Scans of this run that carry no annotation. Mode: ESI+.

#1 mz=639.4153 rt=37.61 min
ProductMz	RA %
639.407	100
610.372	7
532.828	6
365.139	9
318.193	8
317.194	8
302.149	13
301.182	7
301.140	81
254.142	11
251.143	6
248.213	7
242.301	7
231.275	6
226.952	42
218.934	7
207.221	7
158.963	22

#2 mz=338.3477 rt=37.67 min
ProductMz	RA %
322.314	39
297.326	31
296.332	27
219.216	21
217.190	22
201.059	21
170.193	22
163.150	44
156.184	22
153.129	40
149.135	73
139.113	20
136.123	37
135.119	100
128.108	62
125.099	20
123.117	35
121.101	48

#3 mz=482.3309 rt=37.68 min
ProductMz	RA %
480.545	7
479.270	5
343.315	5
342.308	25
341.306	100
311.308	8
310.312	17
307.226	5
285.281	5
247.241	6
173.022	5

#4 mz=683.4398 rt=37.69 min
ProductMz	RA %
683.432	100
679.439	9
549.298	8
546.345	10
502.872	7
487.279	7
465.235	8
352.191	9
347.275	8
345.240	7
345.189	7
338.325	8
239.089	10
235.052	8
209.079	10
206.017	7
184.074	24
179.175	7

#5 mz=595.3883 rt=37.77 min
ProductMz	RA %
595.380	100
593.381	4
591.383	5
527.294	6
526.286	13
487.281	4
466.235	17
465.234	29
350.737	4
307.146	5
305.198	4
263.136	4
238.968	6
211.062	7
207.086	4
193.048	9
167.981	12
149.060	7

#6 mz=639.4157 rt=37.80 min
ProductMz	RA %
639.406	100
635.500	4
582.519	4
546.361	4
371.180	5
320.919	4
291.726	3
283.297	4
233.196	3
226.951	22
213.118	4
205.128	4
191.072	4
184.073	4
171.056	4
158.965	9
147.001	4
146.980	4

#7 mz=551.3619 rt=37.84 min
ProductMz	RA %
551.356	100
549.368	6
548.471	4
490.282	5
489.281	11
488.284	43
487.278	11
470.322	5
342.314	20
341.304	6
285.286	4
251.130	4
238.257	4
207.101	5
186.081	4
185.080	5
184.073	60
146.985	13

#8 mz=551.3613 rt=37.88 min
ProductMz	RA %
551.355	100
549.410	7
548.316	5
547.362	7
489.290	14
488.287	25
487.274	10
376.395	5
342.309	7
291.119	5
264.274	6
187.157	5
186.074	5
185.076	8
184.074	48
161.135	5
147.986	10
146.983	18

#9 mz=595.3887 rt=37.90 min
ProductMz	RA %
595.382	100
592.387	5
533.393	5
527.358	3
527.295	4
526.287	15
506.862	4
483.246	4
466.243	9
465.233	29
406.114	4
309.185	5
292.161	3
291.159	5
226.947	6
185.990	4
175.040	3
167.979	8

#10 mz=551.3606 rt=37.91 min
ProductMz	RA %
551.358	100
547.369	6
489.289	22
488.285	36
487.325	5
487.281	18
367.321	4
342.308	11
341.308	5
311.291	8
293.168	4
270.284	4
199.095	6
185.077	10
184.075	54
166.066	5
147.984	5
146.982	9

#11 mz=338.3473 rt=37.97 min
ProductMz	RA %
338.351	53
321.325	73
296.330	54
294.319	87
269.128	56
264.268	88
263.095	62
239.089	54
188.992	59
177.177	63
163.151	49
151.150	62
142.126	100
137.108	57
135.118	93
124.997	49
121.100	67
74.080	52

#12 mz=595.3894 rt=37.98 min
ProductMz	RA %
595.382	100
591.453	3
591.396	4
527.291	5
526.282	7
487.262	3
473.267	2
466.242	3
465.232	6
317.214	2
261.125	3
226.953	3
223.137	2
211.059	2
193.167	2
184.074	2
167.981	5
121.069	2

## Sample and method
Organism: Homo sapiens
MS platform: maXis
Preparation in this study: Sputum collected in liquid nitrogen dewar; extracted with ethyl acetate and methanol; 1 hour HPLC run on maXis QTOF.
Method: maXis, HPLC 1 hour
Clinical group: cystic fibrosis
Material: sputum
Title: HPLC CF Sputa Ex v St May 2014 maxis
Repository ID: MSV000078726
